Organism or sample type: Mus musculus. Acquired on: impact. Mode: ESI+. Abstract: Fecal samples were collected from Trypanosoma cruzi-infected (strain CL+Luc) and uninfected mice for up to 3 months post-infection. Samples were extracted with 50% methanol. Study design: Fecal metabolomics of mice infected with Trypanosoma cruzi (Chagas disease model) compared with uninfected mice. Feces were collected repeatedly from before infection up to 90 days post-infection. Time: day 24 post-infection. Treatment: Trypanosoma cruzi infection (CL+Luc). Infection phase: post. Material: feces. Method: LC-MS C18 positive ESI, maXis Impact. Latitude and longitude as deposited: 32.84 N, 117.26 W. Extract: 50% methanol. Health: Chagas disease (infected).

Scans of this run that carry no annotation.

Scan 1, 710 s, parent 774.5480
132.106 21
389.258 15
424.277 9
725.402 9
725.501 80
725.834 100
726.170 63
726.503 23
726.822 13
754.862 28
755.184 18
772.529 14
773.020 13

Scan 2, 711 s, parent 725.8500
117.095 45
186.129 34
380.251 66
389.253 44
409.271 90
409.774 38
438.292 100
438.795 39
447.294 54
467.314 99
467.816 48
496.336 70
496.837 44
505.339 55
525.352 63
525.855 36
554.375 34
563.377 37
621.422 55
679.466 54

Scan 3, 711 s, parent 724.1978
117.096 36
175.137 30
380.249 67
389.252 38
409.271 86
438.294 100
438.793 47
447.296 57
467.313 93
467.811 65
496.333 84
496.836 43
505.340 57
525.351 64
525.855 45
554.377 41
563.381 49
583.403 47
583.897 29
621.420 51
679.462 90
680.470 34

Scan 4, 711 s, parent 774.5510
226.955 9
380.247 9
395.760 9
419.265 7
482.320 9
482.820 10
511.342 8
525.354 8
569.374 9
651.428 9
725.501 59
725.836 100
726.170 84
726.505 36
726.850 16
754.850 17
755.183 9
755.519 14
771.529 9
772.277 9

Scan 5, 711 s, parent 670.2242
226.955 3
380.247 2
655.943 7
656.189 5
656.437 5
666.432 2
666.464 2
666.614 2
666.703 4
666.879 2
666.951 53
667.103 4
667.201 100
667.292 2
667.377 2
667.449 70
667.558 2
667.701 43
667.811 2
667.953 21
668.201 7
668.458 4

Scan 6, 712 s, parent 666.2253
226.957 76
380.239 27
438.290 46
467.820 30
469.289 34
496.334 31
505.332 31
534.852 40
554.374 41
641.443 28
663.258 33
663.418 77
663.449 100
663.961 44
664.449 65

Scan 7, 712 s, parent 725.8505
117.095 34
380.250 41
389.254 48
409.270 68
409.771 37
438.290 71
438.792 45
447.295 52
467.311 100
467.815 35
496.334 90
496.834 34
505.334 44
525.353 45
525.857 33
554.371 47
563.378 40
583.395 34
621.419 43
679.461 62

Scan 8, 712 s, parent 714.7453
117.097 37
186.128 39
233.178 34
342.231 36
380.250 68
389.253 69
409.269 80
409.770 51
438.291 100
438.793 50
447.294 45
467.307 84
467.807 39
496.337 79
496.836 42
505.338 35
525.350 53
525.856 34
554.372 38
583.396 46
621.411 36
679.461 34

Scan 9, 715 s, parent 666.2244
226.955 38
438.293 19
438.800 28
467.306 19
525.345 30
645.695 19
663.427 100
663.778 19
664.439 64

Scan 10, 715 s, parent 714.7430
117.097 42
175.140 34
351.227 29
371.241 24
380.253 45
380.754 25
389.252 46
409.268 37
409.774 45
438.290 100
438.791 41
447.295 41
467.314 52
467.809 43
496.332 57
496.833 23
505.338 43
525.353 67
525.855 27
554.371 45
583.399 37
679.466 27

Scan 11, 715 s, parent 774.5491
117.096 10
175.135 11
366.736 10
424.277 22
438.297 25
447.297 17
453.296 17
467.318 13
482.811 12
496.335 20
511.842 16
518.356 10
540.860 11
598.419 12
621.420 11
725.501 65
725.833 100
726.167 68
726.501 24
726.834 14
772.531 13
773.022 12

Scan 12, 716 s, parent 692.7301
226.953 24
359.231 24
642.421 24
656.203 24
656.450 26
678.706 26
689.211 100
689.461 38
689.709 48
689.964 69
690.341 26

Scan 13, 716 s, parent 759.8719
132.106 57
175.136 22
186.130 35
380.743 24
467.315 28
489.322 34
496.328 24
496.839 19
518.857 23
554.366 34
679.462 23
725.492 21
725.738 20
725.849 26
739.996 25
740.173 88
740.510 100
740.844 84
741.503 40

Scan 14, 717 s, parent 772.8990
226.955 9
395.756 9
409.275 12
453.299 10
460.304 12
477.308 16
482.308 8
496.837 15
505.333 15
511.343 10
518.348 13
525.352 11
540.359 13
554.376 9
563.381 13
621.415 14
627.922 9
725.504 50
725.835 100
726.173 26
726.503 35
737.503 14

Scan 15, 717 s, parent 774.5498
99.085 15
117.094 13
395.257 20
409.268 15
424.279 21
453.297 19
467.308 19
467.808 13
482.314 17
496.327 14
496.831 16
511.340 24
540.867 14
569.384 16
621.414 13
725.501 70
725.834 100
726.165 69
726.503 42
737.503 13
773.011 13

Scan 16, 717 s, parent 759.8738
99.085 30
117.096 29
132.104 46
216.927 20
380.255 25
402.259 29
409.276 35
409.777 22
438.288 22
467.820 18
489.328 29
518.334 18
547.377 29
547.879 20
554.380 26
563.379 24
739.753 22
740.175 51
740.257 20
740.504 100
740.840 52
741.173 31

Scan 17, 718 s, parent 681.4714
226.957 13
446.288 10
526.346 13
666.952 21
667.205 23
677.957 51
678.208 87
678.457 100
678.709 22
678.949 13
679.459 61

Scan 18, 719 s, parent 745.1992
342.721 2
438.292 4
467.315 3
496.335 4
563.387 2
725.499 84
725.607 3
725.752 8
725.834 100
725.978 3
726.167 55
726.506 27
726.839 10
727.161 4
728.982 3
737.504 5
741.516 8
741.855 3
742.767 4
743.003 7
743.253 4
743.491 3

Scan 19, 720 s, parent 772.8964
117.097 29
186.129 19
226.954 18
361.218 26
380.252 21
424.278 24
438.294 26
482.812 18
511.329 20
525.352 21
540.368 24
569.381 21
569.879 18
692.715 19
725.492 100
725.836 85
726.169 43
726.497 33
745.523 26
769.006 19
769.525 22
770.210 19

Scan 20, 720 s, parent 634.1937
158.967 100
170.034 45
226.955 61
438.286 39
467.311 47
631.446 42

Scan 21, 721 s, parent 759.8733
117.097 68
175.136 43
402.258 33
409.268 77
431.279 53
433.284 49
447.299 36
460.820 37
467.315 100
467.810 56
489.323 66
489.816 46
491.320 45
496.334 49
518.347 49
547.362 61
576.383 32
583.389 42
612.920 36
679.467 41
737.510 45
740.516 62

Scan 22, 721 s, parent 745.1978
389.254 4
409.268 5
438.787 4
447.294 6
467.303 3
496.833 3
505.339 3
679.456 6
680.463 4
725.498 88
725.722 4
725.836 100
726.168 64
726.504 22
726.838 9
728.752 5
728.995 4
741.515 6
742.765 4
742.997 6
743.257 4
743.508 8

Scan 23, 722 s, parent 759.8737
117.096 45
373.239 43
431.282 100
431.782 55
433.277 42
438.292 72
438.790 43
447.301 40
460.311 40
467.311 65
467.812 38
489.326 40
496.333 57
518.348 57
525.359 47
563.378 36
714.734 45
723.482 40
737.511 40
740.174 38
740.244 36
740.507 44

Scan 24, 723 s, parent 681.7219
226.954 24
435.939 22
438.296 19
446.287 22
483.309 31
665.948 19
666.217 26
666.455 37
666.706 18
670.962 26
671.453 18
678.131 23
678.214 24
678.450 37
678.958 26
679.458 100

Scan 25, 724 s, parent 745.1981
186.126 10
380.249 11
409.274 16
438.288 15
438.789 11
447.297 17
467.312 28
467.810 12
496.337 18
525.352 12
554.376 17
563.379 12
621.419 16
679.454 16
725.498 76
725.836 100
726.169 66
726.506 26
737.498 17
743.002 10
743.256 17
743.510 15

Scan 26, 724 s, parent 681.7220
90.984 19
216.923 18
226.956 27
417.769 17
460.306 20
540.868 17
547.868 17
548.357 19
644.407 16
666.210 37
666.451 18
666.716 24
678.168 20
678.453 39
678.712 28
678.950 26
679.459 100
679.943 24

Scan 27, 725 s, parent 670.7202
170.033 16
216.925 15
226.952 23
388.248 14
431.276 18
446.285 18
469.975 14
475.316 14
518.351 14
555.367 19
591.402 13
655.938 14
656.192 22
656.429 15
666.959 25
667.195 100
667.451 67
667.698 55
667.791 43
667.946 32
668.459 15

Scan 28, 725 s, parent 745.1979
117.096 17
409.271 29
438.293 23
438.789 23
447.296 19
467.310 34
496.333 40
496.840 18
505.331 21
525.355 27
554.372 16
554.874 15
679.458 23
725.494 66
725.833 100
726.166 52
726.503 17
729.239 19
737.502 20
742.999 15
743.249 15
743.510 15

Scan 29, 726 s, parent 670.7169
158.967 30
216.928 29
226.954 35
417.264 33
469.994 29
497.326 59
548.360 37
606.394 32
634.431 50
637.411 49
652.685 29
655.933 35
656.423 34
666.937 29
667.199 100
667.378 42
667.445 94
667.713 48
667.791 62
668.094 31
668.458 76
668.775 47

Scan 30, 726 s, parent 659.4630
117.095 8
170.034 8
216.929 16
226.950 10
395.247 7
409.269 19
410.278 7
419.266 7
525.352 9
644.924 8
645.182 42
645.439 18
645.681 11
655.937 43
656.190 83
656.440 100
656.695 46
656.944 33
657.180 11
657.430 14
657.940 13
